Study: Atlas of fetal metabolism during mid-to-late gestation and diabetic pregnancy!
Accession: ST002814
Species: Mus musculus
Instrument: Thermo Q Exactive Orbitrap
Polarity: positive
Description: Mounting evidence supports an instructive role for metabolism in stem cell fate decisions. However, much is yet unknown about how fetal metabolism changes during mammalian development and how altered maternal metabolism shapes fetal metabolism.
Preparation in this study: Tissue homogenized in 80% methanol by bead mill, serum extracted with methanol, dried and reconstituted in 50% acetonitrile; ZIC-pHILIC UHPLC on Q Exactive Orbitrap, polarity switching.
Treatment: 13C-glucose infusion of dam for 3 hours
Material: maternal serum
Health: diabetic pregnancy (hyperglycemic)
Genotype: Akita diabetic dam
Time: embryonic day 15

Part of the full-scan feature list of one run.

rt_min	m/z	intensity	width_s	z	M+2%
16.90	144.9743	1.8e5	33	-	-
16.90	354.7783	1.5e5	30	-	-
16.90	112.9797	1.4e5	33	-	-
16.90	180.8709	1.4e5	33	-	-
16.90	462.7662	1.2e5	27	-	-
16.90	234.8390	1.2e5	33	-	-
16.90	160.9072	1.2e5	30	-	-
16.90	316.7841	8.8e4	30	-	-
16.90	476.7422	6.7e4	30	-	-
16.90	94.9397	6.4e4	40	-	-
16.90	440.7844	6.0e4	27	-	-
16.90	708.7042	5.4e4	20	1	-
16.90	538.7422	5.0e4	27	-	-
16.90	286.8346	4.9e4	23	-	-
16.90	356.7763	4.8e4	23	-	-
16.90	200.9703	4.3e4	13	-	-
16.90	667.7187	3.7e4	13	-	-
16.90	264.8528	3.5e4	23	-	-
16.90	94.9266	3.4e4	27	-	-
16.90	162.9546	3.1e4	27	-	-
16.90	478.7403	3.0e4	23	-	-
16.90	280.8266	2.9e4	23	-	-
16.90	498.7236	2.7e4	20	-	-
16.90	682.6608	2.4e4	20	-	-
16.90	216.9531	2.2e4	20	-	-
16.96	160.9560	2.0e5	33	-	-
16.96	438.7865	1.6e5	27	-	-
16.96	176.8485	1.0e5	30	-	-
16.96	176.9378	9.3e4	33	-	-
16.96	560.7244	6.7e4	27	-	-
16.96	94.9197	6.5e4	20	-	-
16.96	94.9548	6.0e4	27	-	-
16.96	160.8727	4.2e4	20	-	-
16.96	89.0688	4.1e4	34	-	-
16.96	638.6975	3.5e4	27	-	-
16.96	130.9515	2.8e4	17	-	-
17.01	240.8729	6.4e4	30	-	-
17.01	183.9187	2.4e4	20	-	-
17.01	176.9056	2.1e4	13	-	-
17.01	144.9817	1.8e4	170	-	-
17.07	160.8476	1.9e5	27	-	-
17.07	160.9093	8.8e4	30	-	-
17.07	176.8134	8.3e4	17	-	-
17.07	288.0056	6.2e4	57	-	-
17.07	277.0937	4.4e4	111	-	-
17.07	143.9264	3.0e4	27	-	-
17.07	176.9346	2.7e4	27	-	-
17.07	724.6767	2.3e4	24	-	-
17.07	176.8424	2.2e4	13	-	-
17.07	178.8101	1.9e4	20	-	-
17.07	668.7177	1.9e4	17	-	-
17.07	198.8980	1.4e4	20	-	-
17.12	243.9797	6.6e4	54	-	-
17.12	176.8834	5.6e4	30	-	-
17.12	254.8641	1.6e4	27	-	-
17.18	198.9222	3.6e4	65	-	-
17.24	172.9188	2.2e4	47	-	-
17.24	124.0868	1.8e4	227	-	-
17.24	770.6772	1.1e4	17	-	-
17.29	290.0034	1.0e4	31	-	-
17.29	737.6733	9.3e3	17	-	-
17.29	671.7218	8.8e3	27	-	-
17.35	94.9214	2.0e4	27	-	-
17.35	212.0834	1.3e4	20	-	-
17.35	78.9489	1.0e4	20	-	-
17.40	118.1002	6.0e3	100	-	-
17.46	157.9791	9.7e3	52	-	-
17.57	118.0723	5.8e3	35	-	-
17.57	613.7594	5.2e3	32	-	-
17.63	118.0518	7.1e3	39	-	-
17.69	279.0921	5.4e3	100	-	-
17.69	572.7401	5.4e3	57	-	-
17.69	124.0391	4.7e3	93	-	-
17.75	212.1246	1.3e4	28	-	-
17.75	253.1790	4.9e3	39	-	-
17.75	198.1484	4.5e3	36	-	-
17.75	492.8188	4.4e3	36	-	-
17.81	662.7341	8.1e3	68	-	-
17.81	697.7407	5.5e3	18	-	-
17.81	117.0658	5.4e3	171	-	-
17.81	593.7801	4.8e3	36	-	-
17.87	212.0629	2.3e4	25	-	-
17.87	228.1951	8.9e3	246	-	-
17.87	604.7702	7.0e3	61	-	-
17.87	654.7495	6.6e3	46	-	-
17.87	426.7989	6.4e3	79	-	-
17.87	643.7579	6.0e3	43	-	-
17.87	646.7611	6.0e3	58	-	-
17.87	685.7485	5.7e3	43	-	-
17.87	704.7243	5.6e3	43	-	-
17.87	288.1945	5.3e3	39	-	-
17.93	680.7664	1.8e4	79	-	-
17.93	580.8105	1.7e4	179	-	-
17.93	780.7223	1.3e4	65	-	-
17.93	510.7404	1.0e4	78	-	-
17.93	456.8103	9.2e3	193	-	-
17.93	758.7400	8.1e3	68	-	-
17.93	742.7664	7.9e3	90	-	-
17.93	864.7049	7.7e3	68	-	-
17.93	602.7918	6.7e3	161	-	-
17.93	635.7706	6.6e3	29	-	-
17.93	818.6778	6.6e3	61	-	-
17.93	277.1980	6.4e3	291	-	-
17.93	746.7163	6.4e3	36	-	-
17.93	688.7513	6.2e3	25	-	-
17.93	560.8271	6.2e3	100	-	-
17.93	802.7042	6.0e3	47	-	-
17.93	848.7294	5.6e3	43	-	-
17.93	638.7754	5.4e3	14	-	-
17.93	235.1166	4.8e3	58	-	-
17.99	718.7220	1.1e4	72	-	-
17.99	478.7924	8.6e3	183	-	-
17.99	740.7042	5.9e3	36	-	-
17.99	212.0527	5.5e3	43	-	-
17.99	267.8681	4.0e3	43	-	-
18.05	627.7842	4.5e3	36	-	-
18.11	558.8287	3.7e4	183	-	-
18.11	412.8210	1.3e4	183	-	-
18.11	352.8440	9.1e3	104	-	-
18.11	556.7659	6.2e3	72	-	-
18.17	494.7663	1.1e4	83	-	-
18.17	518.8103	1.1e4	172	-	-
18.17	764.7483	9.5e3	79	-	-
18.17	702.7480	9.2e3	72	-	-
18.17	618.7659	8.7e3	93	-	-
18.17	698.7387	5.8e3	47	-	-
18.17	640.7483	5.3e3	29	-	-
18.23	496.8286	1.4e4	183	-	-
18.23	200.1276	4.4e3	36	-	-
18.29	642.8107	9.6e3	176	-	-
18.29	410.8259	7.5e3	168	-	-
18.29	598.7826	6.5e3	76	-	-
18.29	224.1275	5.2e3	305	-	-
18.29	351.1300	4.7e3	125	-	-
18.35	166.1069	1.3e4	388	-	-
18.35	175.1184	1.2e4	224	-	-
18.35	516.8416	1.1e4	111	-	-
18.35	414.8448	6.0e3	79	-	-
18.35	492.7708	5.7e3	58	-	-
18.35	390.8001	4.8e3	61	-	-
18.41	392.2858	5.2e3	54	-	-
18.41	152.0702	5.0e3	22	-	-
18.41	117.1386	4.9e3	257	-	-
18.47	360.8276	7.3e3	83	-	-
18.47	370.8331	4.8e3	47	-	-
18.47	169.0853	4.2e3	21	-	-
18.53	212.1278	2.7e4	102	-	-
18.53	344.8537	1.2e4	104	-	-
18.53	320.8355	7.8e3	104	-	-
18.53	212.9111	5.8e3	68	-	-
18.53	284.2935	4.0e3	36	-	-
18.59	304.8616	9.7e3	133	-	-
18.59	282.8796	5.7e3	90	-	-
18.59	365.2051	4.3e3	32	-	-
18.65	316.8674	7.6e3	104	-	-
18.65	476.7960	5.9e3	129	-	-
18.65	242.1570	5.8e3	118	-	-
18.65	168.0958	4.5e3	29	-	-
18.65	229.1536	4.4e3	32	-	-
18.65	150.0263	4.4e3	83	-	-
18.71	212.0123	2.7e4	82	-	-
18.71	144.9329	5.7e3	43	-	-
18.71	212.1109	5.4e3	32	-	-
18.71	189.1480	4.3e3	61	-	-
18.77	182.9484	4.7e3	43	-	-
18.83	196.8773	8.5e3	101	-	-
18.83	338.8497	6.4e3	82	-	-
18.83	258.8514	6.3e3	97	-	-
18.83	235.9560	5.5e3	86	-	-
18.89	222.9164	3.4e4	200	-	-
18.95	212.0836	2.5e4	136	-	-
18.95	212.0150	2.0e4	22	-	-
18.95	212.1361	6.3e3	118	-	-
18.95	394.8437	6.0e3	61	-	-
18.95	192.9643	4.7e3	111	-	-
18.95	398.8152	4.7e3	40	-	-
19.01	212.1152	7.3e3	40	-	-
19.01	235.1166	5.1e3	58	-	-
19.01	118.0500	4.5e3	32	-	-
19.01	101.0711	4.0e3	36	-	-
19.07	186.1232	4.8e3	22	-	-
19.13	212.9400	4.7e3	25	-	-
19.19	152.9718	6.3e3	197	-	-
19.19	218.8590	4.5e3	57	-	-
19.19	439.9960	3.7e3	18	-	-
19.25	266.9059	1.7e4	189	-	-
19.25	454.8125	5.5e3	43	-	-
19.25	198.1484	4.9e3	47	-	-
19.25	282.8697	4.9e3	100	-	-
19.25	292.8809	4.4e3	64	-	-
19.25	189.1223	3.8e3	25	-	-
19.31	212.1300	2.4e4	64	-	-
19.31	238.1789	4.6e3	184	-	-
19.37	144.9223	4.7e3	39	-	-
19.42	306.9270	8.0e3	233	-	-
19.42	382.8401	7.2e3	182	-	-
19.42	544.8004	7.0e3	171	-	-
19.42	302.9006	4.9e3	82	-	-
19.42	400.8774	4.9e3	54	-	-
19.42	282.8947	4.5e3	47	-	-
19.42	351.9358	4.2e3	47	-	-
19.49	164.9295	2.1e4	125	-	-
19.49	220.8955	8.0e3	175	-	-
19.49	466.8228	6.7e3	129	-	-
19.49	202.8853	5.9e3	136	-	-
19.49	388.8459	5.4e3	111	-	-
19.49	400.8528	4.6e3	64	-	-
19.49	274.9929	4.5e3	50	-	-
19.55	366.8649	7.0e3	154	-	-
19.55	275.9425	5.7e3	89	-	-
19.55	200.1276	5.1e3	72	-	-
19.55	201.1116	4.9e3	232	-	-
19.55	219.0259	4.9e3	57	-	-
19.55	89.0712	4.8e3	295	-	-
19.55	185.9229	3.8e3	22	-	-
19.61	218.9479	2.6e4	236	-	-
19.61	212.0577	1.9e4	61	-	-
19.61	202.0678	5.8e3	68	-	-
19.61	169.0853	5.3e3	54	-	-
19.61	119.0854	4.5e3	18	-	-
19.67	228.9502	1.8e4	146	-	-
19.67	362.8962	1.4e4	122	-	-
19.67	406.8857	1.3e4	118	-	-
19.67	134.0807	4.8e3	107	-	-
19.67	490.8680	4.8e3	39	-	-
19.72	140.9711	5.9e4	136	-	-
19.72	206.9427	3.4e4	118	-	-
19.72	184.9607	1.6e4	136	-	-
19.72	288.8876	6.7e3	143	-	-
19.72	384.8784	5.9e3	86	-	-
19.72	462.8538	5.1e3	96	-	-
19.79	358.9168	2.6e4	86	-	-
19.79	374.8908	2.4e4	183	-	-
19.79	242.8773	8.5e3	150	-	-
19.79	340.0398	8.1e3	114	-	-
19.85	168.9455	3.2e5	104	1	-
19.85	212.1749	3.5e4	64	-	-
19.85	212.0633	2.4e4	39	-	-
19.85	312.9060	9.8e3	71	-	-
19.85	362.0215	7.9e3	111	-	-
19.85	356.8970	6.6e3	50	-	-
19.85	524.8183	6.2e3	50	-	-
19.85	118.1200	6.0e3	86	-	-
19.85	159.1012	4.5e3	21	-	-
19.90	296.9169	8.2e4	86	-	-
19.90	334.8725	6.3e4	172	-	-
19.90	318.8987	5.3e4	79	-	-
19.90	484.8934	2.8e4	104	-	-
19.90	402.8808	1.6e4	71	-	-
19.90	328.8793	1.3e4	161	-	-
19.90	284.9192	9.5e3	114	-	-
19.90	464.8808	8.7e3	71	-	-
19.90	424.8627	8.5e3	68	-	-
19.90	186.9114	8.4e3	104	-	-
19.90	548.8628	8.3e3	50	-	-
19.90	486.8628	8.1e3	68	-	-
19.90	586.8182	7.1e3	79	-	-
19.90	450.8488	6.9e3	89	-	-
19.90	394.8517	6.9e3	50	-	-
19.90	372.8706	6.8e3	125	-	-
19.90	710.8183	6.2e3	68	-	-
19.90	632.8440	6.0e3	25	-	-
19.90	148.0963	5.8e3	312	-	-
19.90	286.9272	4.8e3	32	-	-
19.90	300.9086	4.4e3	25	-	-
19.96	234.9169	1.3e5	82	-	-
19.96	180.9634	2.4e4	107	-	-
19.96	250.9321	2.2e4	107	-	-
19.96	418.8546	1.9e4	168	-	-
19.96	564.8365	1.4e4	93	-	-
19.96	212.9350	1.1e4	86	-	-
19.96	380.8734	7.7e3	68	-	-
19.96	212.0767	6.9e3	107	-	-
19.96	670.7999	6.5e3	61	-	-
19.96	460.8194	6.4e3	157	-	-
19.96	306.9008	6.1e3	96	-	-
19.96	610.8627	5.6e3	25	-	-
19.96	186.1062	4.4e3	43	-	-
20.02	250.8907	1.5e5	183	-	-
20.02	312.8907	8.7e4	183	-	-
20.02	274.9091	5.4e4	79	-	-
20.02	396.8727	4.2e4	172	-	-
20.02	252.8889	1.1e4	179	-	-
20.02	648.8186	1.1e4	79	-	-
20.02	440.8363	1.0e4	108	-	-
20.02	262.9373	1.0e4	150	-	-
20.02	322.8753	8.9e3	164	-	-
20.02	159.9952	6.0e3	79	-	-
20.02	314.8880	5.9e3	161	-	-
20.02	686.7740	5.8e3	93	-	-
20.02	128.9371	4.4e3	43	-	-
20.08	290.8830	5.8e4	176	-	-
20.08	380.8987	3.3e4	75	-	-
20.08	542.8549	3.3e4	161	-	-
20.08	212.1302	2.8e4	75	-	-
20.08	340.8805	2.1e4	68	-	-
20.08	526.8810	1.8e4	64	-	-
20.08	502.8364	1.3e4	100	-	-
20.08	664.7924	1.1e4	172	-	-
20.08	252.9274	1.1e4	86	-	-
20.08	458.8719	1.1e4	168	-	-
20.08	462.8185	8.7e3	75	-	-
20.08	226.9035	7.5e3	96	-	-
20.08	748.7744	7.3e3	158	-	-
20.08	612.8076	5.1e3	75	-	-
20.08	128.9142	4.5e3	32	-	-
20.08	417.9879	4.2e3	47	-	-
20.14	274.9351	3.6e4	97	-	-
20.14	212.0115	3.0e4	85	-	-
20.14	356.8543	2.8e4	168	-	-
20.14	268.9011	1.8e4	176	-	-
20.14	396.8468	1.4e4	104	-	-
20.14	328.9087	9.8e3	115	-	-
20.14	626.8366	9.0e3	75	-	-
20.14	732.8001	7.0e3	57	-	-
20.14	442.8990	6.4e3	53	-	-
20.14	540.7923	6.4e3	100	-	-
20.14	726.7926	5.8e3	158	-	-
20.14	402.0140	5.8e3	79	-	-
20.14	118.1000	5.5e3	201	-	-
20.14	424.0215	4.9e3	50	-	-
20.14	128.9691	4.8e3	43	-	-
20.14	118.0524	4.8e3	68	-	-
20.14	560.8272	4.5e3	50	-	-
20.14	147.1011	4.3e3	46	-	-
20.20	500.8674	2.5e4	175	-	-
20.20	528.8254	7.1e3	97	-	-
20.20	336.8699	4.8e3	36	-	-
20.26	480.8548	1.5e4	147	-	-
20.26	251.8939	4.0e3	35	-	-
20.32	145.0184	2.3e4	348	-	-
20.32	235.1166	5.7e3	43	-	-
20.32	284.8751	5.3e3	57	-	-
20.32	198.1483	4.2e3	61	-	-
20.38	95.0606	5.3e3	259	-	-
20.38	702.7478	4.7e3	46	-	-
20.38	764.7482	4.5e3	39	-	-
20.44	144.9328	5.1e3	29	-	-
20.44	284.2936	3.9e3	50	-	-
20.50	196.9373	1.2e4	208	-	-
20.50	658.7846	5.1e3	47	-	-
20.50	404.8213	4.8e3	150	-	-
20.50	187.0958	4.6e3	50	-	-
20.56	144.9738	7.9e3	82	-	-
20.56	344.8823	7.8e3	193	-	-
20.56	400.8526	5.1e3	36	-	-
20.56	159.1013	3.7e3	25	-	-
20.62	356.0136	9.3e3	210	-	-
20.62	144.9459	8.4e3	128	-	-
20.62	377.9954	6.5e3	182	-	-
20.62	494.7656	5.1e3	71	-	-
20.62	258.8513	5.0e3	53	-	-
20.68	212.1269	3.6e4	111	-	-
20.68	212.0636	2.1e4	21	-	-
20.68	180.9034	1.7e4	224	-	-
20.68	300.8932	1.1e4	186	-	-
20.68	450.8022	6.5e3	64	-	-
20.68	338.8496	6.4e3	67	-	-
20.68	512.8022	6.0e3	64	-	-
20.68	117.0658	5.2e3	119	-	-
20.68	428.7949	4.9e3	57	-	-
20.68	186.1231	4.7e3	163	-	-
20.68	168.0957	4.7e3	86	-	-
20.68	216.1589	3.7e3	22	-	-
20.74	212.1742	3.0e4	39	-	-
20.74	200.9349	1.3e4	236	-	-
20.74	490.8204	6.7e3	60	-	-
20.74	612.7581	5.9e3	53	-	-
20.74	346.8362	5.5e3	36	-	-
20.74	239.1480	3.8e3	28	-	-
20.79	284.8364	9.1e3	68	-	-
20.79	406.8381	6.5e3	50	-	-
20.79	212.9110	5.7e3	43	-	-
20.79	212.1146	5.2e3	32	-	-
20.85	216.8669	4.9e4	60	-	-
20.85	156.9450	3.5e4	303	-	-
20.85	344.8384	2.4e4	71	-	-
20.85	320.8355	5.3e3	28	-	-
20.85	560.7743	5.2e3	67	-	-
20.85	282.8801	5.1e3	50	-	-
20.91	322.9009	8.5e3	206	-	-
20.91	212.0707	8.3e3	46	-	-
20.91	590.7765	7.7e3	53	-	-
20.91	444.7936	6.9e3	53	-	-
20.91	382.7941	6.3e3	46	-	-
20.91	478.8290	4.8e3	60	-	-
20.91	160.8784	4.4e3	28	-	-
20.91	160.9547	4.3e3	35	-	-
20.97	260.8566	2.1e4	57	-	-
20.97	322.8566	1.4e4	57	-	-
20.97	298.8122	1.2e4	53	-	-
20.97	360.8122	8.8e3	43	-	-
20.97	312.0241	7.1e3	192	-	-
20.97	398.8146	6.5e3	46	-	-
20.97	216.9089	5.1e3	21	-	-
20.97	282.8947	5.0e3	46	-	-
21.03	212.1027	2.1e4	127	-	-
21.03	218.8651	9.9e3	60	-	-
21.03	161.9043	5.2e3	46	-	-
21.09	94.9298	6.1e4	64	-	-
